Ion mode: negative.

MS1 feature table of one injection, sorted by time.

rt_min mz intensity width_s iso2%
3.38 226.878 2.7e1 2 -
3.39 1091.054 4.7e1 4 -
3.39 194.929 2.1e1 4 -
3.40 1093.049 3.3e1 3 -
3.40 179.883 2.7e1 3 -
3.40 241.003 2.5e1 2 -
3.40 1401.087 2.4e1 3 -
3.40 462.063 2.0e1 4 -
3.40 195.031 1.7e1 4 -
3.41 912.147 2.2e1 3 -
3.41 448.388 2.1e1 4 -
3.41 489.026 2.0e1 4 -
3.42 452.053 4.6e1 6 -
3.42 921.076 3.7e1 2 -
3.42 952.041 3.6e1 4 -
3.42 499.968 3.1e1 5 -
3.42 358.027 2.3e1 12 -
3.42 541.970 2.0e1 5 -
3.42 611.139 1.1e1 5 -
3.43 597.938 3.8e1 3 -
3.43 517.027 3.3e1 4 -
3.43 152.895 2.8e1 6 -
3.43 299.080 3.6e1 3 -
3.43 485.040 2.4e1 3 -
3.44 431.151 2.0e1 5 -
3.44 865.169 1.5e1 5 -
3.44 507.034 1.0e1 5 -
3.48 103.920 1.1e1 6 -
3.48 179.064 1.0e1 5 -
3.49 277.074 3.0e1 4 -
3.49 482.041 1.0e1 4 -
3.49 101.027 3.0e0 8 -
3.50 160.039 3.3e1 3 -
3.52 134.991 7.3e0 7 -
3.53 636.159 4.5e1 2 -
3.53 523.071 3.0e1 2 -
3.53 484.016 1.1e1 4 -
3.53 162.984 9.1e0 7 -
3.53 117.926 7.1e0 6 -
3.54 145.929 7.1e0 6 -
3.54 183.015 1.8e1 6 -
3.54 479.050 1.1e1 4 -
3.54 101.027 3.0e0 8 -
3.55 135.042 2.3e1 6 -
3.55 642.160 1.2e1 3 -
3.56 102.950 2.3e1 15 -
3.56 853.182 1.2e1 5 -
3.56 517.996 3.0e0 3 -
3.57 277.065 6.8e0 5 -
3.58 116.930 3.7e1 9 -
3.58 455.096 3.5e1 8 -
3.58 193.051 3.2e1 3 -
3.58 206.976 1.2e1 8 -
3.58 112.988 5.7e0 6 -
3.59 496.063 2.2e1 3 -
3.59 801.182 6.1e0 4 -
3.59 396.128 1.2e1 3 -
3.60 337.106 2.8e1 2 -
3.60 358.016 1.3e1 3 -
3.61 121.029 6.1e0 4 -
3.62 146.941 9.1e0 9 -
3.63 1376.921 5.1e0 6 -
3.63 101.942 5.1e0 4 -
3.65 388.075 8.1e0 4 -
3.65 784.152 2.6e1 4 -
3.65 473.116 2.3e1 12 -
3.66 493.112 1.8e1 5 -
3.66 494.080 1.1e1 5 -
3.66 173.870 9.7e0 6 -
3.67 541.030 2.4e1 4 -
3.68 587.024 1.2e1 3 -
3.68 218.870 6.1e0 5 -
3.69 540.016 3.7e1 4 -
3.69 164.048 1.2e1 4 -
3.69 801.175 9.1e0 3 -
3.70 531.039 2.2e1 4 -
3.70 511.070 1.5e1 4 -
3.70 205.048 1.2e1 5 -
3.71 137.010 4.4e1 10 -
3.71 784.142 3.1e1 6 -
3.71 183.017 2.0e1 6 -
3.71 355.105 1.8e1 3 -
3.71 146.943 1.3e1 5 -
3.72 352.123 2.2e1 2 -
3.72 295.083 6.1e0 4 -
3.74 464.094 2.7e1 3 -
3.74 807.187 1.8e1 3 -
3.75 343.114 3.9e1 3 -
3.75 505.170 2.5e1 3 -
3.75 473.606 1.1e1 5 -
3.75 855.145 1.0e1 4 -
3.75 448.059 1.7e1 5 -
3.75 315.015 1.3e1 3 -
3.76 1153.287 4.8e1 8 -
3.76 161.044 2.8e1 4 -
3.76 918.243 7.1e0 3 -
3.77 277.066 1.9e1 6 -
3.77 360.008 1.1e1 4 -
3.82 509.977 2.3e1 4 -
3.83 796.180 3.4e1 4 -
